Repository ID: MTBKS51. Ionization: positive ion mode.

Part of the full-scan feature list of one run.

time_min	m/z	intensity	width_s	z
17.53	628.524	1.6e2	6	-
17.53	608.597	1.6e2	7	-
17.54	572.457	2.4e2	23	-
17.54	587.488	1.8e2	30	-
17.54	641.535	1.8e2	26	-
17.54	524.493	1.6e2	10	-
17.54	523.474	1.6e2	9	-
17.55	618.578	1.7e2	6	-
17.55	698.590	1.6e2	10	-
17.55	684.200	6.5e2	8	1
17.55	698.216	2.2e2	11	1
17.56	440.358	2.4e2	12	-
17.56	550.509	1.9e2	8	-
17.56	517.432	1.9e2	22	-
17.56	581.523	1.8e2	6	-
17.56	597.502	1.8e2	15	-
17.56	559.477	1.6e2	12	-
17.57	566.532	2.3e2	4	-
17.57	508.459	1.8e2	11	-
17.57	590.543	1.8e2	5	-
17.57	567.502	1.8e2	4	-
17.57	648.618	1.7e2	9	-
17.57	506.440	1.5e2	17	-
17.58	552.501	2.9e2	4	-
17.58	586.480	2.0e2	6	-
17.58	536.493	1.9e2	19	-
17.58	632.582	1.7e2	11	1
17.59	570.463	2.1e2	8	-
17.59	594.577	2.1e2	7	-
17.59	522.475	1.9e2	19	-
17.59	563.489	1.8e2	7	-
17.60	557.456	2.2e2	14	-
17.60	534.472	1.8e2	5	-
17.60	661.517	1.5e2	4	-
17.61	146.979	3.5e2	15	-
17.61	103.955	2.5e2	8	-
17.61	513.410	2.2e2	14	-
17.61	564.518	2.0e2	4	-
17.61	590.531	2.2e2	3	-
17.61	604.549	2.0e2	27	-
17.62	401.283	2.4e2	114	-
17.62	445.322	2.3e2	60	1
17.63	564.527	2.0e2	9	-
17.63	578.542	1.9e2	10	-
17.63	491.426	1.9e2	4	-
17.64	357.256	2.0e2	14	-
17.64	634.601	1.9e2	15	-
17.64	519.444	1.8e2	9	-
17.64	561.474	1.8e2	7	-
17.64	602.533	1.7e2	12	-
17.65	487.378	1.9e2	4	-
17.65	585.489	1.6e2	5	-
17.66	496.440	1.9e2	12	-
17.66	563.496	1.8e2	5	-
17.66	585.483	1.8e2	26	-
17.66	615.512	1.8e2	9	-
17.66	559.473	1.7e2	7	-
17.67	776.227	1.9e2	5	1
17.67	562.509	1.7e2	9	-
17.67	485.376	1.6e2	6	-
17.68	700.598	1.8e2	2	-
17.68	686.588	1.7e2	5	-
17.68	494.440	1.5e2	20	-
17.68	645.545	1.5e2	5	-
17.69	473.367	2.0e2	7	-
17.69	601.501	2.0e2	12	-
17.69	535.478	1.7e2	30	-
17.69	534.479	1.6e2	13	-
17.69	520.460	1.6e2	33	-
17.70	475.390	2.2e2	64	-
17.70	487.385	2.1e2	8	-
17.70	479.421	2.1e2	37	-
17.70	586.484	1.9e2	13	-
17.70	608.590	1.8e2	5	-
17.70	545.462	1.8e2	46	-
17.70	556.455	1.7e2	9	-
17.70	599.508	1.6e2	13	-
17.70	642.551	1.6e2	18	-
17.71	573.469	2.2e2	15	-
17.71	579.507	2.2e2	7	-
17.71	491.420	2.2e2	58	-
17.71	410.345	1.9e2	42	-
17.71	485.381	1.9e2	10	1
17.71	620.597	1.8e2	7	-
17.71	588.517	1.7e2	11	-
17.71	547.481	1.7e2	15	-
17.71	636.630	1.6e2	5	1
17.72	566.528	2.4e2	4	-
17.72	580.568	1.6e2	3	-
17.72	569.473	1.6e2	14	-
17.72	552.518	2.1e2	5	-
17.72	498.398	2.1e2	13	-
17.72	606.581	1.9e2	9	-
17.72	527.427	1.8e2	24	-
17.72	447.356	1.8e2	63	-
17.72	548.494	1.7e2	9	-
17.72	618.576	1.6e2	10	-
17.73	419.327	1.9e2	21	1
17.73	522.482	1.8e2	5	-
17.73	577.504	1.8e2	7	-
17.73	526.428	1.8e2	12	-
17.73	467.418	1.7e2	42	-
17.74	517.432	2.2e2	11	-
17.74	603.518	1.8e2	7	-
17.74	559.480	1.7e2	7	-
17.74	510.471	1.6e2	4	-
17.74	648.616	1.6e2	6	-
17.74	495.449	1.6e2	7	-
17.75	440.360	2.6e2	12	-
17.75	570.464	2.0e2	7	-
17.75	543.446	1.9e2	42	-
17.75	468.400	1.8e2	19	-
17.75	524.484	1.8e2	7	-
17.76	463.391	2.4e2	67	1
17.76	614.503	2.3e2	14	-
17.76	482.423	2.0e2	4	-
17.76	533.465	2.0e2	3	-
17.76	542.436	2.0e2	17	-
17.76	499.395	1.6e2	10	-
17.77	528.414	2.7e2	24	-
17.77	507.449	2.4e2	16	-
17.77	505.432	2.1e2	55	-
17.77	493.435	2.0e2	18	-
17.77	538.509	2.0e2	6	-
17.77	509.458	1.9e2	8	-
17.77	560.486	1.9e2	11	-
17.77	451.390	1.8e2	52	-
17.77	453.403	1.6e2	39	-
17.77	532.458	1.6e2	3	-
17.77	508.460	1.5e2	4	-
17.77	431.328	1.5e2	6	1
17.77	503.418	2.4e2	34	1
17.77	465.404	2.3e2	22	-
17.77	570.470	2.3e2	3	-
17.77	477.407	2.2e2	62	-
17.77	489.404	2.2e2	8	-
17.77	519.448	2.1e2	6	-
17.77	523.481	2.0e2	10	-
17.77	461.375	2.0e2	35	-
17.77	628.532	1.8e2	13	-
17.77	615.503	1.8e2	5	-
17.77	495.444	1.8e2	5	-
17.77	549.495	1.8e2	3	-
17.77	576.530	1.7e2	3	-
17.77	597.496	1.7e2	6	-
17.77	421.344	1.7e2	11	-
17.77	537.494	1.7e2	5	-
17.77	481.433	1.6e2	20	-
17.77	459.348	1.6e2	14	-
17.78	531.440	2.6e2	28	-
17.78	575.482	2.1e2	3	-
17.78	585.485	2.1e2	5	-
17.78	521.462	2.0e2	6	-
17.78	407.330	1.6e2	22	-
17.79	527.843	2.5e2	5	1
17.79	501.405	1.9e2	56	-
17.80	486.818	4.5e2	5	1
17.81	467.797	7.5e2	2	-
17.81	450.788	2.3e2	2	-
17.82	102.507	7.8e2	2	-
17.82	190.977	7.4e2	3	-
17.82	123.956	4.8e2	2	-
17.82	103.507	4.8e2	2	-
17.82	192.977	4.5e2	2	-
17.82	152.952	3.9e2	2	-
17.82	171.984	3.5e2	2	-
17.82	104.506	3.5e2	2	-
17.82	107.961	3.4e2	2	-
17.82	109.960	2.8e2	2	-
17.82	132.956	1.9e2	2	-
17.83	338.868	8.3e2	2	-
17.83	336.869	8.3e2	2	-
17.83	186.956	3.7e2	12	-
17.83	145.920	1.7e2	2	-
17.84	172.954	6.1e2	3	-
17.84	174.955	4.3e2	3	-
17.85	131.930	3.7e2	3	-
17.85	144.983	2.6e2	3	-
17.85	133.929	1.9e2	3	-
17.88	110.017	4.0e2	15	-
17.88	153.951	2.0e2	10	-
17.89	149.952	4.4e2	11	-
17.90	151.951	2.8e2	11	-
17.91	182.981	4.9e2	13	-
17.91	299.886	1.7e2	8	-
17.92	158.958	6.9e2	18	-
17.92	128.951	2.7e2	18	-
17.93	130.965	3.4e2	19	1
17.93	295.879	2.3e2	10	-
17.93	299.890	1.6e2	11	-
17.93	303.879	1.6e2	7	-
17.94	159.968	1.6e2	21	-
17.94	154.988	4.1e2	16	-
17.97	287.881	3.0e2	5	-
17.98	111.976	2.1e2	18	-
18.00	258.882	3.2e2	15	-
18.01	287.886	3.1e2	9	-
18.04	141.953	8.8e2	36	-
18.04	113.958	8.3e2	28	-
18.05	246.860	2.6e2	17	-
